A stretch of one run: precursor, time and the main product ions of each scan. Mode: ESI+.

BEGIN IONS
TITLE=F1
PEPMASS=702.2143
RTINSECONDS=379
73.0137 5
123.0164 10
137.0353 6
147.0439 8
149.0226 11
184.8714 8
223.0473 58
224.0512 9
225.0280 10
227.0204 6
239.0805 5
250.0533 6
266.9886 10
281.0388 19
284.9972 35
297.0692 14
298.0729 6
299.0500 42
300.0541 9
311.2849 12
341.0134 11
355.0614 100
356.0656 48
357.0576 35
359.0208 61
360.0211 13
361.0208 8
371.0941 30
372.0934 9
429.0819 15
435.2491 5
441.2933 6
445.1121 6
446.1192 6
700.4599 6
700.6708 10
END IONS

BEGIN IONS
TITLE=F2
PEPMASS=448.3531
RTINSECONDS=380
187.0175 2
206.0778 3
246.1149 1
247.1220 6
318.2113 72
319.2148 19
320.2182 4
334.2056 2
336.2223 10
337.2276 4
338.2361 2
348.2613 3
349.2665 2
359.2512 3
360.2602 2
376.2631 2
377.2635 3
430.3394 8
431.3458 4
448.3519 100
END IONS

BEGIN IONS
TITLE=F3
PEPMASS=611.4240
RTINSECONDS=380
115.0830 1
159.0962 1
165.0695 1
173.1332 2
184.8649 1
185.1156 1
209.0578 1
231.1780 1
255.2176 5
256.2197 1
283.2523 5
284.2522 1
284.8073 1
293.1179 1
293.1634 1
296.1596 1
297.1693 1
311.1874 2
311.2860 1
326.2952 1
441.2851 1
445.3051 1
592.4690 1
608.3278 1
608.4129 1
609.2810 1
609.3519 1
609.4457 1
611.4232 100
END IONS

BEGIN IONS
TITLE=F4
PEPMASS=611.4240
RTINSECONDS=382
115.0843 1
123.0163 1
159.0931 1
165.0713 2
173.1333 2
197.0576 1
235.1197 1
255.2184 5
256.2206 1
269.0863 1
282.2650 1
283.2519 3
284.2568 1
296.1747 1
311.1949 1
311.2849 1
326.2924 1
354.3249 1
441.2922 1
505.2498 1
592.4675 2
608.2950 1
608.4122 1
608.4821 1
608.5500 1
609.3392 1
611.4230 100
END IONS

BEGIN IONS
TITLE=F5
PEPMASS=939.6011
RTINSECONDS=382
95.0548 1
164.0844 1
264.1080 1
415.1700 1
416.1737 1
472.2403 1
501.3445 1
527.2994 1
528.3008 2
529.3123 1
581.2273 1
582.2465 1
584.3800 1
638.3057 1
639.3150 1
655.4288 2
656.4470 1
661.4139 1
676.3502 1
694.3714 1
733.4304 1
750.4318 1
782.5451 1
935.6749 1
936.5676 1
936.6487 1
937.5870 3
939.6006 100
END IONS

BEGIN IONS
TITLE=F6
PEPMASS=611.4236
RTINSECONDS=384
105.0394 1
115.0831 1
159.0960 1
165.0709 2
173.1346 2
185.1114 1
195.0816 1
223.0757 1
250.0536 1
254.2313 1
255.2189 6
283.2515 6
311.1906 2
311.2869 1
326.2956 1
354.3292 1
371.2336 1
427.2915 1
432.2352 1
441.2923 2
592.4659 1
608.2941 1
608.4158 1
608.4575 1
608.5270 1
609.2778 1
609.3377 2
609.4371 1
609.5162 1
609.8855 1
611.4235 100
END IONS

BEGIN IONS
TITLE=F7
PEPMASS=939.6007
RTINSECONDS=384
164.0862 1
264.1099 1
416.1714 1
472.2374 1
527.3002 2
528.3002 3
529.2974 1
529.3365 1
582.2385 1
583.2473 1
638.3165 1
639.2996 1
655.4293 1
661.4054 1
937.5847 2
937.6500 1
939.6005 100
END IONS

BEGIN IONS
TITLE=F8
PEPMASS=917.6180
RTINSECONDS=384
149.0372 4
205.1061 3
219.1578 6
259.1560 8
267.1096 4
415.1693 100
416.1720 24
417.1798 3
471.2338 79
472.2371 21
473.2397 4
527.2976 90
528.3024 31
529.3036 6
563.2269 23
564.2289 7
581.2357 32
582.2394 13
583.3661 8
584.3685 5
619.2911 17
620.2928 7
637.3011 21
638.3012 8
639.4303 4
675.3528 20
676.3587 8
693.3658 10
694.3741 6
731.4218 17
732.4187 9
733.4258 3
749.4278 4
787.4734 4
914.5728 5
915.6030 6
END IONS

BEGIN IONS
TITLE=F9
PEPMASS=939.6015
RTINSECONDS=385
164.0858 1
191.0890 1
219.1555 1
351.1465 1
415.1703 1
416.1734 1
441.2919 1
471.2299 1
472.2401 2
527.3008 1
528.3141 1
529.3079 1
582.2431 1
583.2421 1
584.3575 1
640.4235 1
655.4305 2
661.4100 1
676.3606 1
782.5364 1
908.5709 1
936.5693 1
937.5924 3
937.6917 1
939.6007 100
END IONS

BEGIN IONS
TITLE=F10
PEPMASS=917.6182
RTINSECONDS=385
163.0906 8
219.1571 5
259.1568 11
260.1589 4
323.1753 3
415.1695 100
416.1732 21
417.1718 4
471.2329 81
472.2360 24
473.2401 4
527.2986 87
528.3008 28
529.3083 5
563.2280 23
564.2316 9
581.2382 28
582.2404 11
583.3622 8
584.3649 4
619.2915 16
620.2955 8
637.2988 18
638.3032 7
639.4257 5
640.4307 3
675.3544 16
676.3533 7
693.3632 10
694.3662 4
731.4158 21
732.4180 11
733.4251 4
787.4747 3
914.5760 8
915.5911 7
END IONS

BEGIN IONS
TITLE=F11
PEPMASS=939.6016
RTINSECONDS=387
209.0643 2
441.2969 2
471.2225 2
472.2264 2
527.2955 2
528.3078 3
581.2338 2
603.5307 2
694.3604 2
936.6828 3
937.6026 6
939.6010 100
END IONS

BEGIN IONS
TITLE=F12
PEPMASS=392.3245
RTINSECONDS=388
106.0367 1
131.0501 1
134.0721 8
135.0733 1
140.0482 1
146.0732 16
147.0762 3
149.0012 4
184.8682 1
223.0823 1
223.1295 1
263.1539 1
320.2285 1
321.2354 1
322.2404 1
334.2433 14
335.2508 14
336.2570 8
390.2204 1
390.3087 9
392.3242 100
END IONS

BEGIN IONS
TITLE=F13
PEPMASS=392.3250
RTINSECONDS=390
106.0377 1
134.0723 7
135.0752 1
140.0478 1
146.0739 9
147.0762 1
149.0011 3
177.0683 1
184.8681 1
222.1106 1
250.1434 1
282.2136 1
295.2157 1
320.2292 2
321.2310 1
322.2420 1
323.2452 1
334.2444 15
335.2512 13
336.2563 6
337.2604 1
362.2693 1
390.2351 1
390.3072 7
392.3246 100
END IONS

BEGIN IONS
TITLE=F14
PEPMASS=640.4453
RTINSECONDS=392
80.9994 1
115.0838 1
173.1332 4
195.0833 1
214.1389 1
231.1795 1
253.0551 1
255.2184 4
256.2278 1
283.2517 16
284.2566 3
284.8049 1
311.2858 6
312.2829 1
313.2853 1
323.1357 1
355.0635 1
429.2799 1
549.2651 1
582.2476 1
637.2940 1
637.4597 1
638.4489 1
638.6063 1
640.4445 100
END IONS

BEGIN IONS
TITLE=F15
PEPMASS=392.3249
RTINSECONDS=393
106.0369 1
134.0715 9
135.0749 1
140.0483 1
146.0722 3
149.0013 2
296.2211 1
320.2255 2
321.2359 1
322.2388 1
323.2484 1
334.2423 5
335.2509 4
336.2595 2
337.2611 1
390.3082 6
392.3246 100
END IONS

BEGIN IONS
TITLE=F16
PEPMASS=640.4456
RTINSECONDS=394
115.0849 2
173.1326 3
185.1133 1
231.1762 1
255.2194 4
256.2210 1
283.2523 12
284.2542 2
311.2844 3
312.2892 1
355.0609 1
441.2964 1
493.2777 1
637.3491 1
637.4023 1
637.5012 1
638.2986 1
640.4448 100
END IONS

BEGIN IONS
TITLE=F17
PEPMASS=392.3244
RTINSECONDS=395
106.0361 2
134.0717 42
135.0763 3
140.0481 1
149.0010 2
251.1517 1
294.2120 1
295.2209 1
320.2271 3
321.2321 3
322.2435 11
323.2492 8
324.2546 1
336.2621 2
355.2438 1
390.3062 5
392.3246 100
END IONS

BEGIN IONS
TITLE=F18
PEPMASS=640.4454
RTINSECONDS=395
115.0849 1
117.0662 1
173.1349 2
185.1154 1
209.0596 1
223.0747 1
231.1781 1
237.0638 1
255.2186 6
283.2523 18
284.2542 3
284.8025 1
311.1934 1
311.2842 6
312.2851 1
322.2458 1
341.0063 1
355.0642 1
371.0949 1
493.2685 1
561.3924 1
638.3933 1
638.5629 1
638.6004 1
640.4453 100
END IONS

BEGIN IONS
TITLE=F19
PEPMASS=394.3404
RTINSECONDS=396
134.0718 13
135.0752 1
322.2430 3
323.2501 3
324.2543 1
392.3246 3
394.3403 100
END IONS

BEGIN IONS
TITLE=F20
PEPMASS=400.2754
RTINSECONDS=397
134.0712 7
135.0751 11
136.0801 5
206.0937 2
325.2545 3
326.2614 2
340.3525 2
396.3444 4
397.3504 83
398.2723 2
398.3533 19
400.2749 100
END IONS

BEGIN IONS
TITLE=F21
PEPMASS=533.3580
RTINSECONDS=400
80.9168 3
107.0561 3
123.0545 6
235.1163 3
306.2102 6
308.1916 6
365.3001 3
394.3367 14
395.3397 5
436.3509 4
530.3975 3
530.5534 3
531.3628 4
531.4391 5
533.3588 100
END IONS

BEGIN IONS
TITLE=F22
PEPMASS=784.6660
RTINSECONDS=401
392.3217 3
394.3387 20
395.3437 8
670.5208 3
671.5296 2
711.5623 3
713.5777 35
714.5841 20
715.5889 6
781.1874 5
782.1878 7
782.6518 100
784.6644 89
END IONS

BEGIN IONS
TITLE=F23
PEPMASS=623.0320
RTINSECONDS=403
289.9334 5
291.9257 4
331.9449 8
333.9380 4
351.9516 6
393.9638 18
413.9713 12
415.9660 12
455.9826 14
457.9778 5
475.9900 22
477.9851 31
478.9833 4
540.0037 83
541.0088 9
558.0161 29
623.0314 100
END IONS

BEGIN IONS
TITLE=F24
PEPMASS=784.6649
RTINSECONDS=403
392.3228 3
394.3392 18
395.3440 8
670.5200 3
671.5250 2
711.5676 3
713.5795 45
714.5807 22
715.5854 7
781.1887 10
782.1900 11
782.6505 100
784.6650 89
END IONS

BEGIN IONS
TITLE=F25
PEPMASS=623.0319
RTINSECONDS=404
287.9361 3
289.9326 4
331.9461 9
351.9512 7
353.9486 4
393.9649 17
395.9604 3
413.9720 11
415.9671 10
455.9838 17
457.9789 5
475.9899 17
477.9867 30
540.0052 80
541.0073 7
558.0154 28
623.0315 100
END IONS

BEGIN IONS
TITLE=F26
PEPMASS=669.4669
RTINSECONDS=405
115.0849 1
116.0278 1
117.0653 1
159.0972 1
173.0372 1
173.1334 3
185.1151 1
191.0511 2
214.1402 1
231.1846 1
279.0760 1
283.2538 5
284.2558 1
297.1783 1
309.2678 1
311.2838 9
312.2885 1
313.1556 1
380.2495 1
394.3405 10
395.3457 3
398.2593 1
443.3475 1
558.0145 1
650.5515 9
651.5513 3
666.4629 1
666.5480 1
666.5829 1
666.6939 1
667.5416 1
669.4666 100
END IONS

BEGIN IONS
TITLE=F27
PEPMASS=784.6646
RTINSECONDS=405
392.3230 2
394.3405 16
395.3446 7
670.5223 3
671.5306 2
711.5582 4
713.5777 36
714.5837 23
715.5845 6
781.1898 21
782.1913 23
782.6494 100
784.6653 95
END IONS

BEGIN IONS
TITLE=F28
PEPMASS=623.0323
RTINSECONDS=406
287.9345 4
289.9310 7
290.9153 4
331.9440 11
333.9405 4
351.9517 8
353.9476 5
373.9578 4
393.9637 19
395.9611 4
413.9717 14
415.9678 13
455.9827 19
457.9785 6
475.9897 19
477.9855 36
478.9842 4
540.0042 91
541.0089 10
558.0166 30
623.0316 100
END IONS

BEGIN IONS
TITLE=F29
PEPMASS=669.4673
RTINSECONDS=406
115.0849 1
173.0358 1
173.1328 2
191.0518 1
214.1396 1
223.0767 1
229.1037 1
231.1775 1
253.0907 1
279.0745 1
283.2502 5
284.2566 1
284.8021 1
311.1969 1
311.2842 5
312.2918 1
323.1373 1
359.0172 1
367.1671 1
380.2592 1
394.3392 6
395.3489 2
398.2623 1
444.3643 1
499.4060 1
594.4873 1
622.0309 1
650.5493 7
651.5508 3
652.5479 1
666.5018 1
666.5634 1
667.4806 1
667.5618 1
669.4651 100
END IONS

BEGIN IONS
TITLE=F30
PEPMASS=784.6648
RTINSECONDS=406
138.0410 2
233.0998 2
291.1512 3
356.0623 2
392.3301 3
394.3409 21
395.3461 10
670.5301 2
671.5207 3
711.5667 4
712.5739 2
713.5783 52
713.7542 2
714.5853 32
715.5812 3
781.1123 2
781.1895 74
781.7336 2
782.1902 86
782.6499 89
782.7852 3
782.8384 3
783.0558 2
784.6638 100
END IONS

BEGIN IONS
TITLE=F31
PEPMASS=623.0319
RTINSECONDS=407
125.9659 4
269.9242 4
287.9369 4
289.9312 7
311.9371 4
329.9492 4
331.9444 11
333.9413 4
351.9522 9
353.9467 4
373.9582 5
393.9641 24
413.9700 13
415.9671 13
455.9828 17
457.9792 6
475.9893 20
477.9863 34
478.9818 4
540.0041 93
541.0069 10
558.0150 31
623.0314 100
END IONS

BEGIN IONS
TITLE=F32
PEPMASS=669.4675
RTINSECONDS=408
96.0505 2
115.0846 2
131.0238 1
173.0378 2
173.1340 3
185.1141 2
191.0528 2
203.0517 1
211.0788 1
214.1353 1
231.1777 1
259.1160 1
283.2520 5
284.2534 1
284.8032 1
311.2830 7
312.2869 1
315.1777 1
342.1951 1
380.2537 1
429.2776 1
443.3435 1
622.0164 1
650.5496 10
651.5535 4
652.5511 1
666.4541 1
666.5187 1
666.5624 2
666.6086 1
666.6709 1
667.5078 1
667.5621 1
669.4664 100
END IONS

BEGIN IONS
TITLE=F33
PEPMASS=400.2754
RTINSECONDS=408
134.0733 2
136.0793 2
158.0510 3
172.0651 3
397.3425 21
398.2327 2
398.2763 6
398.3436 8
400.2764 100
END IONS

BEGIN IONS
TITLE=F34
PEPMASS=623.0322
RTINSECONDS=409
125.9654 4
269.9245 5
287.9368 4
289.9315 6
311.9386 4
331.9443 12
351.9529 8
353.9478 4
393.9651 22
395.9601 4
413.9722 14
415.9679 13
455.9839 21
457.9791 6
475.9895 21
477.9861 38
540.0045 95
541.0071 11
558.0155 29
623.0314 100
END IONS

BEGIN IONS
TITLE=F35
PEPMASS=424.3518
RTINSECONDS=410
139.0881 3
164.0885 2
200.0893 18
201.0935 4
203.1096 3
240.1266 3
241.1310 2
312.2219 100
313.2244 29
314.2293 5
352.2557 14
353.2610 4
422.3044 2
424.3521 29
END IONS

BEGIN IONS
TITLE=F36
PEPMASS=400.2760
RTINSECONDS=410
172.0663 4
206.0986 1
271.1022 2
397.3431 9
398.2761 11
398.3390 4
400.2757 100
END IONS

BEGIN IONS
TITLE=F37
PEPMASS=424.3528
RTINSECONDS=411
121.0757 2
139.0881 3
200.0885 14
203.1101 2
240.1226 3
312.2218 100
313.2249 29
314.2296 3
352.2543 14
353.2597 4
424.3521 28
END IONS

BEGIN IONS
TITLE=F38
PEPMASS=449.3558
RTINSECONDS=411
102.9818 3
105.0447 4
131.0587 3
163.0495 3
187.0162 4
337.2331 4
446.3748 5
447.2916 4
447.3582 6
449.3558 100
END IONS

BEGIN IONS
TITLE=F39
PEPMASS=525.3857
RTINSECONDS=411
100.0669 1
104.0237 2
116.0273 1
132.0205 1
151.0347 2
179.0497 1
181.0628 1
190.8810 1
207.0792 2
221.1001 1
237.0956 1
249.0920 1
249.1304 1
287.2380 4
288.2361 1
297.1180 1
322.2415 2
323.2464 1
365.2146 1
404.3208 1
413.2584 1
414.2662 1
421.3208 2
447.3621 1
452.2934 1
507.3682 2
508.3738 1
522.5943 2
523.2614 1
523.6089 2
525.3843 100
END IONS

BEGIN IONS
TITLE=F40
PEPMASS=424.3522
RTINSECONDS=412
200.0885 12
201.0927 3
240.1222 2
312.2219 100
313.2251 29
314.2291 3
352.2546 12
353.2582 4
424.3523 25
END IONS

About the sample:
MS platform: impact HD
This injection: run type: pooled QC
Dataset: Moorena bouillonii extracts
